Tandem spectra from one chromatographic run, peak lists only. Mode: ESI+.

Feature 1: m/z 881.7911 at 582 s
Big peaks (> 30 %): [881.7841]
Mid-size peaks (10–30 %): [56.0492 / 549.4614 / 147.1152 / 150.0531 / 181.9459 / 186.2246 / 189.0700 / 198.0715 / 199.7722 / 236.2142 / 256.7918 / 286.2775 / 302.0765 / 395.3322 / 418.3130 / 418.5114 / 426.6699]

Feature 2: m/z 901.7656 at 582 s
Big peaks (> 30 %): [901.7606 / 602.5538]
Mid-size peaks (10–30 %): [63.0889 / 109.0829 / 601.5435 / 604.5840 / 881.7716 / 883.7592 / 173.8710 / 189.1028 / 212.2426 / 278.8409 / 294.0384 / 294.7015 / 296.1242 / 381.1192 / 384.3828 / 386.8639]

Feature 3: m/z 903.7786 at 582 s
Big peaks (> 30 %): [903.7790 / 604.5598]
Mid-size peaks (10–30 %): [603.5685 / 233.1441 / 425.4399 / 606.5760 / 632.5234 / 708.5627 / 867.7640 / 901.7859]
Small peaks (≤ 10 %): [238.2554 / 242.9487 / 244.2384 / 289.7214 / 296.1363 / 298.8001 / 302.3061 / 316.0222]

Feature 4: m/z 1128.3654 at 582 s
Big peaks (> 30 %): [1128.3575]
Mid-size peaks (10–30 %): [221.0961 / 355.0714 / 392.3146 / 429.1205 / 503.1328 / 769.8417 / 972.5459 / 1070.5835]
Small peaks (≤ 10 %): [254.8542 / 255.3143 / 259.7573 / 263.2663 / 266.2436 / 268.9425 / 271.0416 / 276.0903 / 281.3388]

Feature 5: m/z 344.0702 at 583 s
Big peaks (> 30 %): [98.9914 / 335.6989 / 67.0575 / 72.9723 / 90.0179 / 169.0826 / 174.9995 / 176.8580 / 247.1992 / 279.3058 / 281.7963 / 293.8842 / 309.1076 / 313.8897 / 327.1079 / 333.9939 / 334.8600 / 208.7742]

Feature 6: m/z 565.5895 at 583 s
Big peaks (> 30 %): [262.8355 / 72.9387 / 98.9872 / 196.0927 / 227.1956 / 241.0554 / 245.8312 / 250.1845 / 254.9933 / 257.7183 / 265.9502 / 280.1590 / 281.3128 / 282.2825 / 291.9888 / 309.3399 / 310.3071 / 317.9539]

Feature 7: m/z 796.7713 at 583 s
Big peaks (> 30 %): [523.4971 / 565.5782 / 692.6974 / 747.8257 / 142.8510 / 143.0946 / 148.0063 / 155.0415 / 174.7858 / 195.1335 / 208.1756 / 210.1961 / 224.8735 / 231.0587 / 245.0870 / 246.2059 / 253.0871 / 261.2271]

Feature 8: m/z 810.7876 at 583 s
Big peaks (> 30 %): [810.7928 / 168.1901 / 293.2990 / 523.4843 / 537.4933 / 551.5156 / 565.4879 / 608.6373 / 773.1870 / 147.0504 / 169.9334 / 194.9411 / 203.9192 / 209.9048 / 211.8845 / 232.9253 / 265.1646 / 274.8657]

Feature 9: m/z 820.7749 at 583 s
Big peaks (> 30 %): [549.5240 / 168.0790 / 177.8255 / 521.4766 / 766.8654]
Mid-size peaks (10–30 %): [131.0742 / 143.9145 / 152.1381 / 156.0827 / 160.8361 / 174.9828 / 200.0166 / 220.9164 / 237.2304 / 358.3149 / 375.0310 / 377.9597 / 385.3671]

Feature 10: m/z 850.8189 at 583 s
Big peaks (> 30 %): [577.5323 / 551.5189 / 605.5658 / 549.5108 / 718.8726]
Mid-size peaks (10–30 %): [128.8313 / 137.8975 / 163.2010 / 185.2134 / 188.8459 / 203.0491 / 208.8128 / 210.2450 / 218.9219 / 226.0700 / 266.9710 / 321.1041 / 327.1435]

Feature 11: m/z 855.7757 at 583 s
Big peaks (> 30 %): [855.7792 / 795.8638]
Mid-size peaks (10–30 %): [159.0481 / 163.0161 / 174.1046 / 184.9304 / 221.0480 / 273.2975 / 312.8051 / 367.7941 / 373.9404 / 406.4297 / 425.3616 / 432.2851 / 433.7093 / 460.0975 / 541.3514 / 547.8221]

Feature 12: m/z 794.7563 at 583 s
Big peaks (> 30 %): [521.4794 / 523.4904 / 154.0456 / 343.2023 / 416.3518 / 495.4233 / 535.5040 / 549.5269 / 562.9872 / 581.5580 / 652.0045 / 654.1450 / 667.8460 / 691.8835 / 758.8030]
Mid-size peaks (10–30 %): [193.8163 / 213.1320 / 216.9694]

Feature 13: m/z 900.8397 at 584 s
Big peaks (> 30 %): [601.5466 / 900.8318 / 603.5543]
Mid-size peaks (10–30 %): [46.0653 / 153.8607 / 349.8367 / 483.6573 / 502.5936 / 549.5302 / 599.5421 / 659.2157 / 691.2996 / 706.9845 / 749.5980 / 774.6840 / 776.1750 / 844.0527 / 864.8307]

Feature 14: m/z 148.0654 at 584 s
Big peaks (> 30 %): [84.0480 / 56.0512]
Mid-size peaks (10–30 %): [106.9053 / 85.0495]
Small peaks (≤ 10 %): [41.0396 / 64.9283 / 74.0096 / 57.0563 / 60.0848 / 83.0115 / 89.9392 / 92.0533 / 106.0685 / 108.1337 / 120.0594 / 121.0516 / 126.0201 / 130.0320]

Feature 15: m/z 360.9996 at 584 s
Big peaks (> 30 %): [41.9148 / 45.0041 / 84.0506 / 91.9886 / 103.9099 / 106.9009 / 113.0490 / 119.9593 / 132.0930 / 134.0432 / 140.1776 / 161.8714 / 201.1888 / 203.0269 / 238.7827 / 275.1802 / 278.0809 / 281.3339]

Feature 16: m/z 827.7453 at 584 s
Big peaks (> 30 %): [827.7473 / 281.2632 / 791.7651 / 151.9786 / 168.1609 / 182.1866 / 183.9169 / 194.1138 / 197.8163 / 201.9251 / 208.1329 / 214.1488 / 214.7971 / 286.3082 / 296.3006 / 297.8751 / 299.0113 / 324.3557]

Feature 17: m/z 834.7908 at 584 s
Big peaks (> 30 %): [563.5175 / 253.9350 / 430.1252 / 470.5408 / 483.5058 / 549.5038 / 575.5343 / 589.7375 / 603.5612 / 666.7642 / 686.6627 / 738.8058 / 196.9219 / 216.0265 / 217.1930 / 240.7782 / 244.2031 / 245.0670]

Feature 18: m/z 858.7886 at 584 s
Big peaks (> 30 %): [472.9155 / 180.8385 / 181.9420 / 203.8187 / 210.7852 / 212.7588 / 227.7423 / 227.8632 / 247.1372 / 253.1183 / 260.8773 / 266.8423 / 275.8940 / 281.0699 / 290.3243 / 294.3419 / 296.9275 / 303.7126]

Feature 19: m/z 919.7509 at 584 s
Big peaks (> 30 %): [919.7639]
Mid-size peaks (10–30 %): [221.0917 / 366.2996 / 499.2155 / 137.9849 / 181.0426 / 196.1752 / 251.9413 / 292.9716 / 369.1022 / 371.9644 / 420.7826 / 423.1903 / 443.1489 / 443.3767 / 453.8843 / 454.5193 / 455.0078]

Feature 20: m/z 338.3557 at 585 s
Big peaks (> 30 %): [83.0871 / 97.1044 / 114.0929]
Mid-size peaks (10–30 %): [69.0690 / 95.0875 / 111.1192 / 125.0988 / 55.0561 / 57.0733 / 71.0890 / 81.0754 / 101.0589 / 121.1072 / 135.1225 / 149.1402]
Small peaks (≤ 10 %): [109.0681 / 110.0714 / 112.0515]

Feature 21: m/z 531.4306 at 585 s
Big peaks (> 30 %): [105.0044 / 71.0866 / 73.0299 / 99.1256 / 123.0154 / 184.0808 / 334.3044 / 366.3613 / 408.6736 / 474.4907 / 481.1353]
Mid-size peaks (10–30 %): [114.1544 / 125.8844 / 132.0493 / 136.0421 / 143.1735 / 151.1066 / 151.8469]

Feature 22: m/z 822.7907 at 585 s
Big peaks (> 30 %): [549.5136 / 551.5217 / 45.9890 / 523.4838 / 577.5488 / 680.1743 / 692.9151]
Mid-size peaks (10–30 %): [196.1358 / 206.0558 / 215.9934 / 230.8962 / 238.0535 / 238.2660 / 245.9566 / 246.7484 / 252.0907 / 256.7398 / 262.2273]

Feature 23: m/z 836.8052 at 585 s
Big peaks (> 30 %): [537.5059 / 117.9101 / 272.2992 / 473.8572 / 549.5004 / 563.5174 / 564.5487 / 565.5342 / 644.8363 / 651.5522 / 800.7272 / 800.8505 / 822.7772 / 825.2179 / 836.8005 / 418.4333 / 421.2813 / 422.6873]

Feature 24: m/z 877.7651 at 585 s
Big peaks (> 30 %): [877.7650 / 578.5489 / 577.5386]
Mid-size peaks (10–30 %): [150.1011 / 174.8971 / 195.9587 / 391.9608 / 406.7099 / 421.8383 / 449.4459 / 455.0227 / 572.9242 / 603.5852 / 604.5696 / 752.7987 / 841.7146 / 848.1609 / 867.2375]

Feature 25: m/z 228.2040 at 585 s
Big peaks (> 30 %): [95.0888 / 67.0574 / 83.0896 / 169.0240]
Mid-size peaks (10–30 %): [57.0722 / 81.0741 / 82.0348 / 84.0300 / 90.9121 / 98.9536 / 100.1103 / 125.0643 / 127.8346 / 133.1173 / 135.1012 / 135.9766 / 141.1594 / 153.1155]

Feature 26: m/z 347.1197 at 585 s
Big peaks (> 30 %): [115.0405 / 135.0816 / 275.9313 / 59.9139 / 72.0770 / 76.9606 / 90.9952 / 97.0434 / 98.9899 / 100.9713 / 104.0059 / 110.0950 / 111.1163 / 130.0560 / 136.1749 / 139.0385 / 151.0738 / 158.8088]

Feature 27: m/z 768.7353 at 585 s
Big peaks (> 30 %): [77.9799 / 284.9519 / 441.9780 / 509.4727 / 523.5031 / 201.9889 / 203.9812 / 209.1093 / 210.1796 / 214.1919 / 224.2057 / 227.0386 / 227.9777 / 228.9229 / 229.8297 / 232.2799 / 235.9635 / 268.7672]

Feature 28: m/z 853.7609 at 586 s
Big peaks (> 30 %): [853.7487]
Mid-size peaks (10–30 %): [346.7888 / 752.5096 / 159.8608 / 163.9917 / 166.1802 / 178.1385 / 191.8121 / 203.8728 / 205.0303 / 228.1729 / 236.9532 / 238.0535 / 243.2947 / 245.9654 / 410.9724 / 414.8362 / 419.8979]

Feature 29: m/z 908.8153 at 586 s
Big peaks (> 30 %): [92.0466 / 177.2150 / 290.3171 / 320.8067 / 432.0977 / 635.5590 / 853.7610 / 854.8002 / 167.8384 / 184.1571 / 186.1708 / 219.2191 / 221.9430 / 245.9345 / 246.7396 / 249.1673 / 252.8097 / 256.2356]

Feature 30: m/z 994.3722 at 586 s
Big peaks (> 30 %): [994.3607 / 221.1042 / 295.1042 / 704.3598 / 940.7323 / 158.0800 / 164.0403 / 170.7935 / 179.1171 / 196.9298 / 197.8519 / 241.8610 / 244.7326 / 258.9559 / 283.7646 / 301.7173 / 312.3625 / 317.0070]

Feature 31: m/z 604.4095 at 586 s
Big peaks (> 30 %): [207.1085 / 263.1797 / 568.8350 / 139.8419 / 314.8367 / 329.2262 / 405.0937 / 423.4163 / 599.9213]
Mid-size peaks (10–30 %): [165.1801 / 188.9425 / 191.0462 / 195.9570 / 196.1537 / 197.8027 / 198.0360 / 201.9153 / 203.1153]

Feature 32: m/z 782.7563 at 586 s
Big peaks (> 30 %): [509.4764 / 537.5032 / 523.4877 / 782.7518 / 225.9644 / 241.0729 / 256.1347 / 279.2542 / 297.8414 / 305.3708 / 353.2044 / 383.7935 / 433.2091 / 440.1015 / 495.4582 / 538.9802 / 574.7597 / 656.6389]

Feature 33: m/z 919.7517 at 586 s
Big peaks (> 30 %): [919.7648]
Mid-size peaks (10–30 %): [130.8346 / 132.9100 / 221.0857 / 314.9016 / 351.7981 / 369.1485 / 384.1295 / 426.7832 / 460.4233 / 500.1050 / 570.2269 / 620.5668 / 642.3663 / 655.3899 / 671.2177 / 755.1884 / 762.6295]

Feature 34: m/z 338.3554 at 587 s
Big peaks (> 30 %): [69.0714 / 83.0884 / 121.1058 / 95.0876 / 97.1086 / 109.1020 / 114.0930 / 123.1200 / 55.0562 / 57.0691 / 81.0691 / 85.1053 / 111.1208 / 135.1177]
Mid-size peaks (10–30 %): [43.0535 / 67.0552 / 71.0879 / 93.0702]

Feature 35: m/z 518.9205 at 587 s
Big peaks (> 30 %): [500.9068 / 422.9392 / 83.0884 / 240.9595 / 482.9039 / 504.4137]
Mid-size peaks (10–30 %): [128.1177 / 135.0769 / 136.0931 / 140.0763 / 164.0225 / 183.0908 / 184.0124 / 186.0387 / 196.8235 / 218.1055 / 251.2216 / 267.0170]

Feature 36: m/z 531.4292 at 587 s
Big peaks (> 30 %): [105.0017 / 71.0867 / 57.0712 / 85.1040 / 97.1031 / 281.6902 / 296.9471]
Mid-size peaks (10–30 %): [140.0447 / 141.0494 / 142.1062 / 159.1262 / 163.1346 / 184.0772 / 198.2437 / 210.8670 / 225.8736 / 236.9730 / 283.2113]

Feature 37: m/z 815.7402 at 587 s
Big peaks (> 30 %): [815.7308 / 208.1088 / 277.0112 / 735.7804]
Mid-size peaks (10–30 %): [160.8398 / 165.1602 / 178.0449 / 183.8389 / 218.8949 / 233.0970 / 236.2574 / 243.1087 / 255.0854 / 297.9700 / 298.9071 / 306.9249 / 317.8036 / 331.7018]

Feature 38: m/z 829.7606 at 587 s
Big peaks (> 30 %): [93.0702 / 696.7242 / 798.9874 / 165.9903 / 191.0637 / 203.0512 / 204.8857 / 205.0406 / 210.9589 / 215.1147 / 228.7574 / 230.7513 / 257.2313 / 278.8927 / 282.0323 / 288.0327 / 297.3323 / 301.1150]

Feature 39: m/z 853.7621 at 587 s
Big peaks (> 30 %): [829.7791 / 773.9417 / 156.8351 / 160.1756 / 172.1261 / 190.0433 / 206.9002 / 214.7973 / 215.8429 / 238.8871 / 298.8318 / 300.3400 / 302.0888 / 310.7877 / 348.0020 / 352.8955 / 405.7332 / 417.9999]

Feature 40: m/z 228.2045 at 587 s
Big peaks (> 30 %): [67.0563 / 95.0903 / 55.0572 / 81.0729 / 133.1045 / 43.0562 / 60.0206 / 69.0714 / 72.0986 / 83.0858 / 109.1049 / 150.1857 / 210.1044 / 224.1428 / 225.8947 / 226.0933 / 226.2856]
Mid-size peaks (10–30 %): [105.0722]

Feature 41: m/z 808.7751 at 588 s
Big peaks (> 30 %): [535.4882 / 537.5161 / 549.5141 / 666.7936 / 808.7733 / 73.8876 / 155.0748 / 185.1713 / 189.9561 / 241.1187 / 272.1047 / 278.8762 / 280.9217 / 285.3153 / 376.7285 / 431.2105 / 438.7756 / 509.4699]

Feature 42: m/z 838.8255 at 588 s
Big peaks (> 30 %): [551.5322 / 537.5194 / 565.5548 / 58.0264 / 88.8802 / 142.1782 / 172.0375 / 193.9025 / 337.9661 / 462.3128 / 472.2223 / 535.3743 / 535.5987 / 564.9233 / 602.3090 / 660.7650 / 784.7856 / 802.7814]

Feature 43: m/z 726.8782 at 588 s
Big peaks (> 30 %): [726.8831 / 630.8845 / 708.8658 / 42.9465 / 114.1515 / 176.9832 / 207.1226 / 358.8392 / 549.9458 / 612.8745 / 628.8070]
Mid-size peaks (10–30 %): [178.8897 / 179.9269 / 185.1637 / 186.8811 / 187.1348 / 191.2133 / 222.0919]

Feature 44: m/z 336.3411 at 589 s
Big peaks (> 30 %): [71.0878 / 121.1150 / 168.8614 / 175.0236 / 277.9544 / 123.0856 / 126.8877 / 132.0106 / 143.0744 / 147.1185 / 149.0287 / 155.0642 / 156.0124 / 157.0639 / 158.9258 / 159.1455 / 161.9126 / 164.9885]

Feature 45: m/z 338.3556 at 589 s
Big peaks (> 30 %): [69.0725 / 83.0871 / 97.1030 / 81.0716 / 57.0722 / 121.1026 / 111.0822 / 114.0944 / 95.0861 / 135.1193 / 71.0890 / 125.1005 / 149.1368]
Mid-size peaks (10–30 %): [109.1048 / 85.1053 / 303.3111 / 100.0780 / 55.0551]

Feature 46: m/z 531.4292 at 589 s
Big peaks (> 30 %): [105.0030 / 123.0139]
Mid-size peaks (10–30 %): [57.0712 / 73.0299 / 531.4337 / 83.0845 / 85.1040 / 99.1172 / 111.1193 / 113.1387 / 117.9957 / 122.8301 / 144.0527 / 241.2211 / 294.0671 / 327.6723 / 345.2256 / 374.9736]

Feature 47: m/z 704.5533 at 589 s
Big peaks (> 30 %): [184.0770 / 704.5503]
Mid-size peaks (10–30 %): [91.0046 / 92.9603 / 100.0920 / 145.8479 / 284.3047 / 569.9177 / 579.9697 / 671.2061 / 681.1829 / 397.3045 / 398.4538 / 398.9702 / 399.1358 / 399.7678 / 402.9662 / 403.4375]

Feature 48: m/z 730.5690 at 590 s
Big peaks (> 30 %): [730.5703 / 184.0808]
Mid-size peaks (10–30 %): [633.8138 / 53.0087 / 64.0345 / 153.8520 / 173.9561 / 181.1107 / 183.1230 / 202.7907 / 220.8975 / 252.8389 / 262.3025 / 294.2744 / 314.3180 / 317.8710 / 399.1920 / 405.1132]

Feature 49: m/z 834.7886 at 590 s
Big peaks (> 30 %): [563.5243 / 834.7896 / 535.5041 / 575.5378 / 577.5422 / 780.7785 / 798.7960]
Mid-size peaks (10–30 %): [125.1303 / 224.9893 / 237.1805 / 281.0676 / 283.0502 / 292.0150 / 330.9315 / 393.8552 / 398.6671 / 405.1188 / 411.6765]

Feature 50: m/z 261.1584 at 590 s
Big peaks (> 30 %): [98.9886 / 224.1134 / 226.1081 / 226.7510 / 226.8949 / 90.9591 / 91.8903 / 92.0952 / 101.0279 / 105.8935 / 111.0823 / 112.0412 / 112.8997 / 113.0357 / 113.9459 / 122.8457 / 126.0723 / 140.0264]

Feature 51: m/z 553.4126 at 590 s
Big peaks (> 30 %): [553.4119 / 313.1881]
Mid-size peaks (10–30 %): [142.0224 / 192.8102 / 193.9594 / 249.0012 / 347.9155 / 511.3720 / 531.5313 / 535.6769 / 191.8785 / 192.0927 / 194.9235 / 200.8882 / 202.0771 / 205.8383 / 232.9961 / 235.9810]

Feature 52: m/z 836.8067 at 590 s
Big peaks (> 30 %): [563.5148 / 565.5450 / 836.7975 / 537.5228 / 114.8825 / 115.0392 / 260.1290 / 291.2497 / 366.3698 / 416.6505 / 473.0841 / 531.9040 / 549.5275 / 551.4927 / 782.8147 / 800.8118 / 815.5181]
Mid-size peaks (10–30 %): [407.2435]

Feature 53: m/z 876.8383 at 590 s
Big peaks (> 30 %): [577.5461 / 876.8419 / 603.5652]
Mid-size peaks (10–30 %): [579.5472 / 605.5729 / 859.8503 / 255.1865 / 313.2826 / 333.8348 / 565.5316 / 575.5281 / 650.5311 / 704.5994 / 798.1216 / 845.5936 / 859.6772]
Small peaks (≤ 10 %): [264.2250 / 266.1588]

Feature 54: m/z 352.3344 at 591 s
Big peaks (> 30 %): [46.0673 / 334.1892 / 59.0134 / 67.0540 / 81.0742 / 83.9811 / 97.0685 / 102.0972 / 111.0586 / 131.1177 / 178.0543 / 186.0291 / 214.0236 / 253.8367 / 335.0196 / 150.9876 / 153.0392 / 154.8946]

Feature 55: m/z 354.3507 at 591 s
Big peaks (> 30 %): [285.9139 / 341.9255 / 313.9098]
Mid-size peaks (10–30 %): [59.0523 / 62.9294 / 312.9171 / 340.9361 / 44.0495 / 69.0714 / 70.0748 / 87.0481 / 97.1059 / 109.1049 / 162.0576 / 184.9400 / 302.2720 / 331.9271 / 342.2998]

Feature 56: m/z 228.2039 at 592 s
Big peaks (> 30 %): [109.1021 / 67.0564 / 95.0877 / 120.0073]
Mid-size peaks (10–30 %): [57.0363 / 62.8894 / 63.0633 / 69.0668 / 79.0498 / 81.0705 / 83.0975 / 90.0034 / 97.1101 / 107.0901 / 113.0313 / 119.0516 / 126.9561 / 142.1131]

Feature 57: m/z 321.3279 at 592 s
Big peaks (> 30 %): [95.0863 / 96.9731 / 97.1018 / 109.9272 / 112.9790 / 114.9745 / 118.0936 / 125.0504 / 129.1124 / 131.8930 / 149.0307 / 149.8554 / 152.1245 / 154.0547 / 155.8934 / 160.0496 / 160.9594 / 172.9700]

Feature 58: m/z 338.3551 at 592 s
Big peaks (> 30 %): [69.0703 / 57.0713 / 83.0885 / 97.1060 / 71.0879 / 81.0743 / 121.1060 / 114.0947 / 95.0850 / 109.1065 / 111.1195]
Mid-size peaks (10–30 %): [100.0754 / 135.1196 / 67.0553 / 85.1042 / 55.0552 / 93.0717 / 107.0916]

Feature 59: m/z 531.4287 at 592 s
Big peaks (> 30 %): [105.0032 / 123.0157 / 57.0723 / 73.0313 / 71.0856 / 85.1042]
Mid-size peaks (10–30 %): [345.2212 / 43.0590 / 69.0727 / 97.1046 / 111.1210 / 113.1374 / 127.9954 / 178.1596 / 206.2642 / 321.3641 / 333.1705 / 392.9223]

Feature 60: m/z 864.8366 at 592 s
Big peaks (> 30 %): [864.8450 / 128.0050 / 133.0804 / 195.1259 / 198.9510 / 344.0810 / 353.0755 / 382.1906 / 513.2335 / 519.5504 / 563.5054 / 565.5423 / 577.5468 / 587.3522 / 591.5798 / 601.3239 / 624.7829 / 648.9915]

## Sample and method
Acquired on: ABI Sciex 6600 TripleTOF
Run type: pooled QC
Sample: material: Breast cancer cells; sample source: MCF-7 cell; chromatography: Reversed phase; ACQUITY UPLC BEH Amide (100 x 2.1mm,1.7um)
Study: Untargeted metabolomic profile in control and YEATS4 knockdown MCF-7 cells
